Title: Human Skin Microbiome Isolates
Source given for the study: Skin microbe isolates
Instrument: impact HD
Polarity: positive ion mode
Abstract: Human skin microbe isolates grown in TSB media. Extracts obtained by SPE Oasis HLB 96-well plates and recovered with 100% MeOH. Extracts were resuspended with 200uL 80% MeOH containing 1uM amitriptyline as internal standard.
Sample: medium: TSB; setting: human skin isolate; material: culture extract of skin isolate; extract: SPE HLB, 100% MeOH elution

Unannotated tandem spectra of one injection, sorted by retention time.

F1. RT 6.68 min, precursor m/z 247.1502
124.0572 : 100;
148.0593 : 21;
120.0509 : 17;
107.0279 : 7;
165.0874 : 7;
154.0473 : 6;
125.0585 : 5;
70.0263 : 4;
98.0273 : 3;
83.0241 : 2;
108.0307 : 2;
153.0406 : 2

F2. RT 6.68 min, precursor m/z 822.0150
120.0503 : 100;
470.3922 : 41;
161.0665 : 37;
571.4456 : 18;
442.3969 : 14;
762.4505 : 13;
523.4645 : 12;
471.3966 : 11;
232.1097 : 10;
731.9815 : 10;
505.7815 : 10;
506.2849 : 10;
143.0562 : 10;
494.4144 : 10;
84.0452 : 9;
221.1081 : 8;
121.0547 : 8;
219.0936 : 8;
443.4021 : 7;
553.4380 : 7;
602.3590 : 7;
749.4369 : 7

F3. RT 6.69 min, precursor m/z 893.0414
120.0501 : 100;
161.0672 : 57;
470.3953 : 37;
143.0543 : 28;
232.1090 : 22;
571.4433 : 18;
471.4011 : 16;
214.0971 : 16;
303.1545 : 15;
452.4061 : 13;
494.4169 : 13;
442.3994 : 12;
593.5532 : 12;
221.1100 : 11;
245.0862 : 11;
553.4322 : 9;
563.3223 : 9;
249.1071 : 9;
496.4221 : 8;
121.0546 : 8;
507.2574 : 8;
147.0501 : 8

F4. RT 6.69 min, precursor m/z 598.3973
598.3955 : 100;
596.5937 : 9;
312.3085 : 4;
311.2952 : 4;
328.3238 : 4;
166.0648 : 4;
299.2473 : 4;
310.2978 : 3;
595.5915 : 3;
97.0668 : 2;
255.2202 : 2

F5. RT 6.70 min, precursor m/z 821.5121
120.0503 : 100;
161.0668 : 31;
470.3951 : 27;
143.0541 : 19;
442.3963 : 11;
762.4518 : 10;
505.7820 : 9;
471.3953 : 7;
523.4716 : 7;
221.1073 : 7;
232.1099 : 7;
506.2856 : 6;
121.0546 : 6;
84.0443 : 6;
763.4525 : 6;
553.4354 : 6;
443.4033 : 5;
214.1012 : 5;
461.2609 : 5;
531.3230 : 5;
687.4586 : 5;
571.4462 : 5

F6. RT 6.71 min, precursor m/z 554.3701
554.3688 : 100;
551.6318 : 7;
229.1352 : 6;
551.5052 : 4;
211.1201 : 3;
144.0519 : 3;
223.0411 : 3;
283.2465 : 3;
551.3420 : 3;
299.0494 : 2;
177.0924 : 2;
355.0619 : 2;
552.5015 : 2;
89.0238 : 2;
225.0241 : 2;
221.1180 : 2;
326.1932 : 2;
81.0325 : 2;
123.0858 : 2

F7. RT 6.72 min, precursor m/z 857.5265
120.0506 : 100;
161.0673 : 66;
143.0555 : 44;
450.4241 : 30;
214.0982 : 28;
232.1135 : 28;
470.3941 : 23;
494.4131 : 20;
498.4298 : 18;
332.1861 : 16;
442.3986 : 16;
221.1089 : 14;
303.1560 : 14;
290.1360 : 13;
245.0848 : 12;
471.3962 : 12;
422.4293 : 10;
115.0548 : 9;
511.2679 : 9;
289.1368 : 9;
121.0527 : 9;
403.2259 : 8

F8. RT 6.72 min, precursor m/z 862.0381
120.0500 : 100;
161.0683 : 85;
450.4264 : 32;
143.0550 : 29;
232.1109 : 21;
565.5103 : 19;
470.3919 : 19;
498.4298 : 18;
433.2413 : 18;
494.4233 : 17;
452.4045 : 17;
447.2466 : 17;
221.1107 : 16;
303.1538 : 15;
599.4724 : 13;
115.0578 : 11;
214.0995 : 11;
453.4126 : 11;
84.0473 : 11;
333.1854 : 10;
720.4120 : 10;
245.0861 : 10

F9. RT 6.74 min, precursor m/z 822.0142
120.0506 : 100;
470.3951 : 37;
161.0674 : 30;
523.4719 : 16;
143.0546 : 15;
505.7799 : 15;
442.3998 : 14;
471.3964 : 13;
762.4485 : 12;
571.4459 : 10;
121.0530 : 9;
731.4755 : 8;
232.1098 : 8;
84.0449 : 7;
602.3597 : 7;
506.2863 : 7;
779.4439 : 6;
531.3194 : 6;
731.9826 : 6;
572.4457 : 6;
214.1015 : 6;
749.4340 : 6

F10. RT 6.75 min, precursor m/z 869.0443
161.0681 : 100;
865.6320 : 89;
120.0510 : 77;
866.6268 : 50;
450.4252 : 49;
232.1111 : 40;
143.0547 : 34;
494.4158 : 32;
452.4064 : 25;
303.1542 : 21;
822.4470 : 20;
221.1099 : 18;
422.4260 : 18;
115.0573 : 18;
551.4725 : 18;
565.5161 : 16;
604.3413 : 15;
214.0992 : 14;
552.4873 : 14;
447.2440 : 13;
249.1078 : 12;
518.2758 : 12

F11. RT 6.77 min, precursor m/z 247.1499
124.0578 : 100;
148.0606 : 21;
154.0475 : 10;
120.0505 : 10;
165.0891 : 9;
125.0592 : 8;
107.0281 : 6;
98.0248 : 3;
121.0534 : 2;
172.0933 : 2

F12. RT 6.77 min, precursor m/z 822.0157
120.0505 : 100;
470.3943 : 34;
161.0682 : 30;
523.4702 : 24;
505.7834 : 15;
442.4002 : 12;
762.4513 : 11;
121.0544 : 11;
232.1109 : 10;
471.3983 : 10;
221.1094 : 8;
249.1065 : 8;
731.4839 : 8;
571.4464 : 8;
214.0976 : 7;
303.1555 : 7;
443.4039 : 7;
524.4722 : 6;
301.1037 : 6;
763.4603 : 6;
553.4332 : 6;
143.0563 : 5

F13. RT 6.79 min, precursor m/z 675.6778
338.3309 : 100;
339.3342 : 28;
321.3034 : 28;
303.2919 : 18;
322.3071 : 8;
149.1060 : 7;
135.0891 : 6;
128.0783 : 6;
97.0674 : 6;
111.0853 : 6;
95.0510 : 5;
163.1228 : 5;
83.0499 : 4;
142.0951 : 4;
109.0694 : 4;
184.1467 : 4;
304.2957 : 4;
114.0604 : 4;
170.1297 : 3;
177.1413 : 3;
139.0845 : 3;
123.0875 : 3

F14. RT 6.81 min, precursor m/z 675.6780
338.3311 : 100;
339.3342 : 35;
321.3034 : 33;
303.2922 : 19;
111.0841 : 10;
135.0880 : 9;
149.1050 : 9;
322.3066 : 8;
163.1223 : 7;
109.0695 : 7;
128.0777 : 7;
121.0711 : 7;
111.0491 : 7;
139.0821 : 6;
156.1129 : 6;
97.0675 : 6;
142.0949 : 5;
95.0522 : 5;
125.1026 : 5;
226.1976 : 5;
304.2954 : 5;
340.3395 : 5

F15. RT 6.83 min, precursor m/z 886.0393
120.0503 : 100;
498.4242 : 32;
161.0674 : 26;
599.4824 : 19;
303.1551 : 15;
214.0990 : 15;
143.0548 : 14;
232.1097 : 10;
221.1124 : 9;
600.4745 : 8;
121.0536 : 7;
470.4362 : 7;
879.4684 : 7;
581.4702 : 7;
499.4333 : 6;
447.2481 : 6;
644.4206 : 6;
475.7491 : 5;
470.3992 : 5;
245.0850 : 5;
285.1430 : 5;
549.2364 : 5

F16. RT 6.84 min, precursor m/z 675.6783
338.3312 : 100;
321.3031 : 31;
339.3354 : 24;
303.2917 : 19;
322.3080 : 9;
111.0860 : 7;
149.1055 : 7;
114.0604 : 6;
135.0880 : 6;
304.2938 : 6;
97.0679 : 6;
212.1819 : 5;
109.0690 : 5;
128.0788 : 5;
170.1308 : 5;
163.1229 : 4;
121.0711 : 4;
83.0496 : 4;
340.3405 : 4;
198.1650 : 4;
282.2676 : 4;
142.0959 : 3

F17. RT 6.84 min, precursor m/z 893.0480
120.0504 : 100;
498.4264 : 55;
161.0674 : 36;
143.0549 : 33;
499.4302 : 20;
214.0992 : 19;
470.4283 : 15;
303.1530 : 14;
221.1079 : 13;
232.1117 : 12;
121.0533 : 11;
447.2430 : 9;
581.4670 : 9;
599.4780 : 8;
374.1933 : 8;
115.0554 : 8;
832.4996 : 7;
411.7176 : 7;
566.7857 : 7;
482.7587 : 6;
884.4509 : 6;
600.4794 : 6

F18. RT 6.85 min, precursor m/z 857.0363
120.0505 : 100;
498.4245 : 47;
161.0678 : 42;
143.0550 : 19;
232.1107 : 14;
599.4817 : 14;
499.4296 : 14;
470.4302 : 13;
375.7035 : 12;
121.0545 : 11;
446.7434 : 11;
214.0976 : 11;
651.4388 : 10;
821.4567 : 10;
804.4643 : 10;
634.3549 : 9;
581.4721 : 9;
750.4091 : 9;
318.1704 : 9;
615.9211 : 9;
482.7659 : 8;
746.5504 : 8

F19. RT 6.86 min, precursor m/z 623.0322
540.0036 : 100;
623.0311 : 79;
477.9845 : 40;
558.0148 : 32;
393.9629 : 23;
475.9889 : 22;
455.9825 : 20;
413.9694 : 15;
415.9653 : 14;
331.9428 : 12;
351.9496 : 9;
541.0087 : 8;
289.9299 : 8;
457.9786 : 6;
287.9332 : 5;
269.9206 : 5;
353.9446 : 5;
373.9551 : 5;
329.9477 : 4;
395.9594 : 4;
291.9269 : 4;
290.9139 : 4

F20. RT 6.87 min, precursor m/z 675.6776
338.3311 : 100;
321.3038 : 40;
339.3358 : 31;
303.2940 : 25;
111.0851 : 12;
149.1067 : 12;
114.0594 : 11;
322.3075 : 10;
97.0685 : 9;
135.0892 : 9;
142.0957 : 9;
128.0775 : 8;
191.1564 : 7;
304.2934 : 7;
83.0495 : 7;
163.1245 : 6;
125.1031 : 6;
340.3424 : 6;
97.0315 : 5;
109.0701 : 5;
170.1293 : 5;
177.1403 : 5

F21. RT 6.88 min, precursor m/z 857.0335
120.0505 : 100;
161.0677 : 45;
143.0544 : 31;
498.4291 : 28;
232.1126 : 17;
470.4338 : 17;
499.4302 : 14;
599.4747 : 14;
447.2442 : 13;
121.0545 : 13;
728.5405 : 11;
482.7603 : 8;
214.0990 : 8;
804.4615 : 8;
235.1152 : 8;
290.1358 : 8;
604.3425 : 8;
581.4763 : 8;
303.1551 : 7;
500.4284 : 7;
600.4820 : 7;
651.4284 : 7

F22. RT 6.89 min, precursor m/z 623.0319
540.0042 : 100;
623.0314 : 81;
477.9855 : 40;
558.0150 : 35;
393.9629 : 25;
475.9895 : 23;
455.9821 : 21;
413.9699 : 16;
415.9660 : 16;
331.9428 : 14;
289.9298 : 9;
351.9503 : 8;
541.0072 : 8;
457.9775 : 6;
329.9470 : 6;
395.9589 : 5;
290.9145 : 5;
373.9558 : 5;
353.9448 : 4;
269.9220 : 4;
309.9418 : 4;
125.9620 : 4

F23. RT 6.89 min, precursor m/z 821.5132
120.0512 : 100;
161.0679 : 46;
523.4700 : 37;
470.3900 : 23;
143.0547 : 18;
498.4243 : 16;
505.7930 : 16;
232.1104 : 15;
221.1079 : 11;
524.4738 : 11;
494.4143 : 9;
602.3597 : 9;
84.0435 : 8;
249.1067 : 8;
750.4390 : 7;
121.0530 : 7;
506.2802 : 7;
332.1872 : 7;
471.3927 : 6;
762.4515 : 6;
411.2181 : 6;
571.4417 : 6

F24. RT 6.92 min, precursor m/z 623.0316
540.0034 : 100;
623.0319 : 84;
477.9850 : 37;
558.0147 : 33;
475.9896 : 25;
393.9626 : 25;
455.9820 : 22;
413.9691 : 16;
415.9657 : 15;
331.9428 : 14;
351.9507 : 10;
541.0065 : 9;
289.9294 : 8;
457.9781 : 7;
291.9249 : 6;
373.9563 : 6;
353.9451 : 5;
333.9401 : 5;
290.9140 : 4;
269.9216 : 4;
287.9333 : 4;
478.9875 : 4

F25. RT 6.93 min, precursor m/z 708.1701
708.1712 : 100;
357.0594 : 15;
358.0592 : 11;
356.0643 : 8;
286.9977 : 8;
301.0485 : 7;
361.0189 : 7;
355.0611 : 6;
223.0478 : 6;
224.0442 : 6;
431.0800 : 6;
373.0987 : 6;
495.2608 : 6;
300.0444 : 5;
360.0247 : 5;
299.0504 : 5;
362.0195 : 4;
284.9956 : 4;
225.0466 : 4;
359.0548 : 4;
343.0071 : 4;
227.0213 : 3

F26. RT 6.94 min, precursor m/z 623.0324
540.0038 : 100;
623.0313 : 84;
477.9848 : 39;
558.0147 : 35;
393.9625 : 25;
475.9895 : 22;
455.9826 : 22;
413.9706 : 16;
415.9657 : 15;
331.9424 : 13;
541.0055 : 10;
351.9496 : 8;
289.9296 : 8;
457.9789 : 6;
353.9463 : 5;
269.9232 : 5;
125.9623 : 5;
291.9254 : 5;
290.9135 : 5;
311.9349 : 4;
333.9387 : 4;
478.9848 : 4

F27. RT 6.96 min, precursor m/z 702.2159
355.0600 : 100;
299.0477 : 62;
359.0186 : 58;
223.0448 : 48;
284.9962 : 45;
356.0578 : 36;
225.0247 : 25;
429.0794 : 23;
357.0587 : 21;
360.0224 : 18;
167.0319 : 16;
341.0088 : 16;
371.0918 : 16;
301.0463 : 12;
430.0840 : 12;
281.0337 : 12;
73.0088 : 11;
297.0699 : 11;
300.0530 : 11;
224.0466 : 10;
361.0144 : 9;
286.9948 : 9

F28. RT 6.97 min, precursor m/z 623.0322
540.0036 : 100;
623.0319 : 82;
477.9846 : 39;
558.0145 : 33;
393.9637 : 26;
475.9890 : 23;
455.9831 : 20;
413.9701 : 16;
415.9657 : 15;
331.9435 : 15;
351.9502 : 10;
541.0070 : 8;
289.9299 : 8;
457.9777 : 7;
290.9134 : 6;
287.9336 : 5;
373.9552 : 5;
333.9398 : 5;
329.9474 : 5;
291.9247 : 5;
353.9461 : 5;
395.9586 : 5

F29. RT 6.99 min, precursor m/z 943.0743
120.0505 : 100;
939.5966 : 42;
498.4260 : 42;
161.0660 : 34;
470.4332 : 26;
143.0542 : 25;
232.1113 : 24;
214.0990 : 23;
499.4344 : 21;
940.6069 : 21;
566.7838 : 18;
507.2495 : 15;
599.4820 : 14;
542.7717 : 13;
581.4685 : 13;
303.1519 : 12;
876.4879 : 12;
482.7527 : 12;
245.0852 : 11;
447.2398 : 10;
728.5250 : 10;
521.2693 : 9

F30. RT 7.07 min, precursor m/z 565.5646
282.2655 : 100;
310.2987 : 91;
299.2921 : 22;
283.2690 : 22;
309.3149 : 20;
327.3264 : 18;
281.2821 : 18;
311.3030 : 17;
300.2975 : 6;
565.5679 : 6;
284.2780 : 4;
312.3022 : 3;
563.3701 : 2

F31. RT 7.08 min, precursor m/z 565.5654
282.2653 : 100;
310.2985 : 96;
311.3025 : 25;
283.2688 : 19;
327.3267 : 16;
299.2922 : 15;
309.3144 : 14;
281.2826 : 13;
300.2983 : 5;
284.2759 : 5;
312.3069 : 5;
328.3319 : 4;
565.5598 : 4

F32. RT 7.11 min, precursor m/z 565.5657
282.2651 : 100;
310.2986 : 99;
311.3012 : 25;
283.2685 : 22;
327.3239 : 20;
299.2923 : 19;
281.2811 : 14;
309.3129 : 13;
328.3300 : 7;
565.5638 : 5;
284.2752 : 4;
300.2939 : 3;
312.3062 : 2

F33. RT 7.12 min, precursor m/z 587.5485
587.5482 : 100;
558.0135 : 8;
586.0434 : 5;
585.4308 : 4;
455.9835 : 3;
209.9253 : 2;
184.8624 : 1;
310.2957 : 1

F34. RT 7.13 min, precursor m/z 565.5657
282.2649 : 100;
310.2980 : 88;
311.3021 : 25;
283.2688 : 21;
299.2922 : 17;
281.2807 : 16;
309.3132 : 16;
327.3257 : 14;
300.2974 : 5;
328.3301 : 5;
565.5640 : 4;
284.2755 : 3;
312.3118 : 2

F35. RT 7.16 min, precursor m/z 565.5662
310.2982 : 100;
282.2653 : 100;
311.3016 : 28;
283.2697 : 26;
327.3260 : 22;
299.2934 : 20;
309.3144 : 16;
281.2811 : 16;
328.3286 : 7;
565.5637 : 6;
300.2973 : 5;
284.2780 : 4

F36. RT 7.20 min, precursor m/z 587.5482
587.5471 : 100;
558.0197 : 5;
586.0431 : 2;
531.2457 : 1;
476.1772 : 1;
585.4413 : 1;
475.9861 : 1;
475.1781 : 1;
310.3099 : 1

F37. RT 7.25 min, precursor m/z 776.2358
355.0595 : 100;
299.0491 : 51;
359.0186 : 42;
356.0610 : 40;
223.0451 : 31;
371.0912 : 27;
284.9954 : 23;
429.0820 : 22;
357.0595 : 21;
300.0486 : 17;
372.0928 : 15;
281.0370 : 14;
225.0257 : 14;
360.0194 : 13;
430.0845 : 12;
341.0067 : 11;
373.0825 : 9;
149.0184 : 9;
297.0695 : 9;
167.0315 : 8;
301.0471 : 7;
361.0173 : 7

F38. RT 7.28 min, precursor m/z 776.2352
355.0595 : 100;
299.0488 : 45;
359.0190 : 42;
356.0617 : 33;
284.9948 : 30;
223.0453 : 25;
371.0932 : 25;
429.0809 : 20;
357.0598 : 18;
281.0386 : 13;
300.0490 : 11;
430.0815 : 11;
225.0266 : 11;
341.0092 : 11;
301.0473 : 11;
372.0926 : 10;
360.0201 : 10;
361.0175 : 9;
297.0697 : 9;
266.9838 : 9;
167.0310 : 8;
224.0461 : 7

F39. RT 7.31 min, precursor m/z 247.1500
124.0575 : 100;
148.0605 : 28;
120.0507 : 11;
165.0895 : 10;
107.0288 : 5;
154.0484 : 3;
125.0610 : 3;
172.0889 : 3;
83.0268 : 2

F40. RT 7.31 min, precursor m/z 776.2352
355.0600 : 100;
299.0482 : 46;
359.0179 : 43;
356.0615 : 35;
223.0454 : 33;
284.9956 : 32;
371.0906 : 27;
225.0252 : 21;
357.0588 : 21;
429.0830 : 19;
341.0093 : 18;
73.0085 : 16;
360.0182 : 14;
300.0489 : 12;
224.0473 : 12;
430.0827 : 12;
372.0932 : 11;
194.9821 : 10;
149.0174 : 10;
297.0731 : 10;
415.0313 : 9;
373.0829 : 9

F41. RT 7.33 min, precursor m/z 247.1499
124.0575 : 100;
148.0608 : 24;
165.0900 : 14;
107.0287 : 9;
120.0511 : 9;
154.0505 : 5;
125.0598 : 4;
98.0276 : 3;
83.0239 : 3;
70.0270 : 2;
189.0909 : 2

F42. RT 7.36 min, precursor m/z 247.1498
124.0573 : 100;
148.0602 : 17;
107.0277 : 11;
120.0500 : 9;
165.0885 : 8;
154.0476 : 7;
125.0586 : 4;
98.0272 : 4

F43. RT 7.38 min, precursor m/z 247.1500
124.0576 : 100;
148.0608 : 24;
120.0507 : 12;
165.0884 : 11;
107.0272 : 8;
154.0480 : 7;
125.0605 : 6

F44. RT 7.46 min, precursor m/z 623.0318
540.0044 : 100;
623.0312 : 81;
477.9852 : 40;
558.0145 : 32;
393.9630 : 24;
475.9884 : 23;
455.9820 : 18;
413.9707 : 15;
331.9420 : 14;
415.9661 : 14;
351.9501 : 10;
541.0077 : 8;
289.9303 : 7;
353.9452 : 7;
457.9779 : 6;
287.9337 : 5;
125.9620 : 5;
395.9611 : 5;
290.9154 : 5;
269.9229 : 5;
373.9576 : 5;
291.9258 : 4

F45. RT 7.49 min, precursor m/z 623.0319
540.0040 : 100;
623.0318 : 78;
477.9857 : 40;
558.0155 : 35;
455.9830 : 24;
475.9893 : 23;
393.9630 : 23;
413.9711 : 17;
415.9663 : 15;
331.9422 : 15;
351.9507 : 11;
541.0054 : 8;
289.9305 : 7;
353.9459 : 5;
457.9780 : 5;
373.9545 : 5;
333.9390 : 4;
290.9147 : 4;
395.9604 : 4;
287.9340 : 4;
269.9219 : 4;
329.9471 : 4

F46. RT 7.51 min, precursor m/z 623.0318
540.0040 : 100;
623.0315 : 83;
477.9855 : 39;
558.0148 : 34;
475.9896 : 24;
393.9624 : 23;
455.9821 : 23;
413.9708 : 14;
415.9665 : 14;
331.9434 : 14;
351.9508 : 10;
541.0068 : 9;
289.9305 : 7;
457.9774 : 7;
329.9462 : 6;
269.9227 : 5;
290.9137 : 5;
395.9572 : 5;
287.9330 : 5;
353.9464 : 5;
333.9384 : 4;
291.9254 : 4

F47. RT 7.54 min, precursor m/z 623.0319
540.0043 : 100;
623.0316 : 87;
477.9858 : 38;
558.0146 : 33;
393.9626 : 25;
475.9877 : 22;
455.9827 : 19;
413.9706 : 16;
415.9662 : 15;
331.9431 : 15;
541.0063 : 10;
351.9504 : 9;
457.9787 : 8;
289.9297 : 7;
290.9145 : 5;
353.9464 : 5;
287.9331 : 5;
269.9211 : 5;
391.9674 : 4;
329.9467 : 4;
125.9629 : 4;
395.9608 : 4

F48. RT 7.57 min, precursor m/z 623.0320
540.0037 : 100;
623.0323 : 89;
477.9851 : 39;
558.0156 : 32;
475.9889 : 25;
393.9633 : 23;
455.9831 : 21;
331.9440 : 15;
413.9714 : 14;
415.9652 : 14;
541.0084 : 10;
289.9298 : 9;
351.9507 : 8;
457.9789 : 7;
353.9462 : 6;
269.9223 : 5;
373.9566 : 5;
125.9627 : 5;
333.9418 : 4;
329.9472 : 4;
287.9334 : 4;
395.9580 : 4

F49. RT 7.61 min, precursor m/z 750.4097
709.3829 : 100;
711.3824 : 60;
710.3852 : 54;
712.3834 : 23;
713.3904 : 7;
693.3512 : 4;
709.2828 : 3;
696.3581 : 2

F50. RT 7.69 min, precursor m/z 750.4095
709.3845 : 100;
711.3819 : 66;
710.3867 : 59;
712.3848 : 28;
693.3500 : 5;
713.3834 : 3

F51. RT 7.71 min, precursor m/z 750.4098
709.3832 : 100;
711.3827 : 51;
710.3854 : 50;
712.3861 : 21;
713.3870 : 3;
124.0576 : 2

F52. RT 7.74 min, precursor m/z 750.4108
709.3826 : 100;
711.3838 : 53;
710.3863 : 49;
712.3839 : 20;
124.0578 : 4;
693.3503 : 4;
713.3895 : 2

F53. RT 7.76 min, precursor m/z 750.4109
709.3826 : 100;
710.3856 : 55;
711.3827 : 50;
712.3868 : 18;
713.3939 : 4;
124.0570 : 4;
693.3552 : 4

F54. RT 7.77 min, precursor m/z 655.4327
655.4341 : 100;
460.2907 : 83;
461.2916 : 31;
445.2670 : 30;
446.2685 : 9;
495.2676 : 7;
439.1991 : 5;
462.3010 : 5;
311.2881 : 5;
653.3837 : 5;
447.2823 : 4;
105.0380 : 4

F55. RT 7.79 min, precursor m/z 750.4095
709.3824 : 100;
711.3825 : 58;
710.3859 : 46;
712.3847 : 21;
713.3878 : 4;
124.0568 : 4;
693.3539 : 3;
750.4070 : 2

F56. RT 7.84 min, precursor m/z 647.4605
647.4601 : 100;
347.1669 : 22;
441.2874 : 21;
291.1021 : 11;
608.4211 : 8;
147.0911 : 7;
442.2874 : 6;
385.2208 : 5;
189.1429 : 5;
403.2296 : 5;
348.1680 : 4;
609.4226 : 4;
592.4044 : 3;
591.4026 : 3;
161.1073 : 2;
148.0920 : 2;
292.1025 : 2;
404.2357 : 2;
235.0293 : 1;
196.9695 : 1;
386.2346 : 1

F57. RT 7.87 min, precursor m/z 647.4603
647.4595 : 100;
441.2859 : 24;
347.1676 : 23;
291.1028 : 10;
147.0912 : 9;
608.4160 : 7;
385.2212 : 6;
442.2874 : 5;
591.4003 : 4;
592.3925 : 4;
189.1426 : 4;
609.4246 : 3;
443.2943 : 3;
423.2068 : 3;
403.2329 : 3;
348.1740 : 3;
148.0918 : 2;
235.0330 : 2;
133.0744 : 2;
329.1551 : 2;
292.1035 : 2;
161.1080 : 2

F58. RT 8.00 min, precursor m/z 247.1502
124.0569 : 100;
148.0603 : 21;
165.0885 : 11;
107.0273 : 6;
125.0608 : 4;
154.0469 : 4;
83.0238 : 2;
120.0498 : 2

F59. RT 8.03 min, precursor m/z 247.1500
124.0573 : 100;
148.0605 : 21;
165.0889 : 11;
107.0286 : 10;
120.0506 : 6;
125.0592 : 6;
189.0904 : 3;
83.0241 : 3;
154.0476 : 3

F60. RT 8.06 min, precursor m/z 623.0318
540.0045 : 100;
623.0308 : 75;
477.9858 : 37;
558.0150 : 31;
455.9828 : 21;
393.9632 : 20;
475.9888 : 20;
415.9662 : 17;
413.9714 : 16;
331.9428 : 11;
541.0065 : 9;
351.9496 : 8;
289.9300 : 7;
457.9773 : 7;
353.9457 : 6;
269.9220 : 6;
395.9610 : 6;
287.9338 : 5;
333.9375 : 5;
290.9112 : 4;
125.9621 : 4;
349.9548 : 4

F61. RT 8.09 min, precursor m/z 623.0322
540.0036 : 100;
623.0316 : 78;
477.9849 : 41;
558.0152 : 31;
393.9616 : 24;
475.9890 : 22;
455.9835 : 19;
415.9683 : 14;
331.9427 : 12;
413.9705 : 12;
541.0038 : 11;
351.9506 : 10;
457.9807 : 8;
287.9344 : 6;
289.9305 : 5;
478.9813 : 5;
290.9152 : 5;
125.9626 : 5;
352.9341 : 5;
291.9242 : 4;
395.9604 : 4;
353.9445 : 4

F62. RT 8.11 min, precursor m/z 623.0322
540.0035 : 100;
623.0307 : 73;
477.9848 : 40;
558.0155 : 32;
393.9643 : 23;
455.9817 : 21;
475.9901 : 19;
413.9699 : 13;
415.9678 : 13;
331.9436 : 13;
541.0063 : 9;
351.9507 : 9;
289.9311 : 7;
457.9819 : 6;
291.9253 : 5;
329.9481 : 5;
478.9818 : 4;
274.9182 : 4;
290.9142 : 4;
333.9386 : 4;
269.9229 : 4;
395.9596 : 4

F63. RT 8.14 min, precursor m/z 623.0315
540.0039 : 100;
623.0323 : 81;
477.9864 : 42;
558.0126 : 33;
393.9630 : 26;
475.9890 : 23;
455.9826 : 21;
413.9696 : 16;
415.9656 : 15;
331.9421 : 13;
351.9491 : 10;
541.0082 : 9;
289.9313 : 6;
269.9208 : 6;
353.9440 : 6;
395.9565 : 5;
457.9752 : 5;
291.9240 : 5;
204.9529 : 4;
559.0200 : 4;
329.9468 : 4;
290.9141 : 4
